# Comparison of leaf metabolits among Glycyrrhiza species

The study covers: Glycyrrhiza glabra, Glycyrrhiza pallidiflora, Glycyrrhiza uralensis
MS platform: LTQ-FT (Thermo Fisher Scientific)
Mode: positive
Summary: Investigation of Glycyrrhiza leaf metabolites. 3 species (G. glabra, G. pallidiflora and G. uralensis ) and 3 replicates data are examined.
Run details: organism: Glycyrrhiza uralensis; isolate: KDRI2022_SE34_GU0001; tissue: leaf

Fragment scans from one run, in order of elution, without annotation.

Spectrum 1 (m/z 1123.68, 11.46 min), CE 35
994.58 8
1037.64 4
1065.65 100
1066.62 3
1095.62 4
1105.64 25

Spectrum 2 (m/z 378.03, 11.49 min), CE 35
309.98 100

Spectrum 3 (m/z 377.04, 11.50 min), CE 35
307.98 32
308.98 100

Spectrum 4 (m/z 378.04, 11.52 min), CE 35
309.99 100

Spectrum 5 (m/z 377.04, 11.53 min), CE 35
308.01 31
309.00 100

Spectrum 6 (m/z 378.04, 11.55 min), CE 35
309.95 100

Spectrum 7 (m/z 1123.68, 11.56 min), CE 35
863.43 2
994.59 8
1037.64 4
1065.64 100
1066.70 3
1095.76 3
1105.63 24

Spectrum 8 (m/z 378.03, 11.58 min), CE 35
309.99 100

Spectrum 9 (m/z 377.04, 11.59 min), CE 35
308.01 30
308.99 100

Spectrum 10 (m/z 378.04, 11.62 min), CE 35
309.98 100

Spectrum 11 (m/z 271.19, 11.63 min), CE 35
135.15 4
141.08 9
147.17 4
157.11 11
161.12 6
165.31 4
166.92 4
171.11 11
174.55 25
177.68 7
179.04 7
189.96 10
203.04 8
207.00 4
209.14 6
212.26 10
214.62 7
215.42 9
219.14 7
225.03 16
225.80 8
227.12 43
229.83 24
230.67 4
235.17 13
241.03 4
242.15 4
243.02 28
245.04 5
249.22 6
251.24 4
253.12 100
254.01 13
254.61 13
261.98 30
262.90 18

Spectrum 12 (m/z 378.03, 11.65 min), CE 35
309.97 100

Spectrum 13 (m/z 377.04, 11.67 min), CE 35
308.04 32
309.02 100

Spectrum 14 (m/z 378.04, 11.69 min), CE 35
309.98 100

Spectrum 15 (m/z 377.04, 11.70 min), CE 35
307.99 31
308.99 100

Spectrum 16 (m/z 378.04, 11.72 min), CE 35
309.98 100

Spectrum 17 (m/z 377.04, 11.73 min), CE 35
307.97 31
308.97 100

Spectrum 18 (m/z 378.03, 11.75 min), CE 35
309.98 100

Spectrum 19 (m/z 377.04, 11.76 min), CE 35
308.01 30
309.00 100

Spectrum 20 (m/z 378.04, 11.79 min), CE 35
309.98 100

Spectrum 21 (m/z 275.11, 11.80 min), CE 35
113.08 4
125.27 3
129.14 4
143.15 4
157.01 46
159.06 2
173.29 2
175.21 4
185.08 45
186.08 3
193.69 3
201.05 3
203.14 6
208.70 3
211.05 6
215.52 15
218.92 12
229.23 13
231.13 4
234.14 3
239.29 3
244.98 7
256.97 100
258.01 8
261.21 2
265.85 3
267.02 6

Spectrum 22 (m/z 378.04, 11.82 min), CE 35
309.97 100

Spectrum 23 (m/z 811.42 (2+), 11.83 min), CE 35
308.23 3
456.24 2
666.15 13
667.02 2
680.14 49
681.06 7
722.42 6
723.06 8
727.80 4
736.64 100
737.51 14
788.14 18
789.04 3
792.79 3
793.67 8
801.38 2
802.00 5
994.47 3
995.48 3
1065.46 7
1066.48 4
1164.51 15
1165.55 11
1166.56 3
1221.59 6
1222.59 5

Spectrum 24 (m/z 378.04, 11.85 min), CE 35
310.00 100

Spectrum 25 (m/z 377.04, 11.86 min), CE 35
307.98 30
308.95 100

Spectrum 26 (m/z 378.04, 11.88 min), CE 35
309.97 100

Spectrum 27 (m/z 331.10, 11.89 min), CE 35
169.03 100
185.17 59
206.32 2
250.11 5
250.88 2
252.60 3
273.19 4
276.65 4
285.03 7
287.11 8
290.72 2
311.18 4
313.11 10
314.04 3
321.71 5
322.95 5

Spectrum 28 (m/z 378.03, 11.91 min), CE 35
309.95 100

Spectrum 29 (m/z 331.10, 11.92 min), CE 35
169.04 100
185.07 59
233.40 2
249.38 3
253.08 3
257.13 3
269.29 3
285.04 6
287.01 5
290.48 4
300.97 4
303.10 4
311.05 7
313.09 7
321.88 4

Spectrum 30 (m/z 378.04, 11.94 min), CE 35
309.96 100

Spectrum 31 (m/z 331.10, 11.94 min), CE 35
169.14 100
185.09 70
203.21 2
253.11 6
254.89 3
266.36 5
273.32 5
285.11 6
287.11 7
303.06 6
307.86 5
311.18 4
313.13 21
315.25 3

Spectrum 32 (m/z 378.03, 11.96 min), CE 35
309.97 100

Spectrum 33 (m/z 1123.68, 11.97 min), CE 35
863.58 2
994.58 7
1037.64 4
1065.63 100
1066.65 2
1095.74 4
1105.66 24

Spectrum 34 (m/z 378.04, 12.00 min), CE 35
309.97 100

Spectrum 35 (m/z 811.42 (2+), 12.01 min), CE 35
308.19 2
456.25 2
666.13 13
680.10 47
680.92 7
722.69 13
723.57 2
727.74 4
728.53 3
736.65 100
737.51 14
788.17 19
789.02 4
792.81 2
793.46 5
794.18 4
801.74 6
994.47 4
995.49 2
1065.48 7
1066.50 4
1164.52 15
1165.56 11
1166.55 3
1221.55 6
1222.60 5

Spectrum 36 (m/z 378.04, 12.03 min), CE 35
309.99 100

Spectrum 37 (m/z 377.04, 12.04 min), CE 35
308.00 32
308.99 100

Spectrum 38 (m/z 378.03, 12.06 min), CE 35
309.96 100

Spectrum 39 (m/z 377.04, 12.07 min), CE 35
307.99 30
308.98 100

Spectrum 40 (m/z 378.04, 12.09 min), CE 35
310.01 100
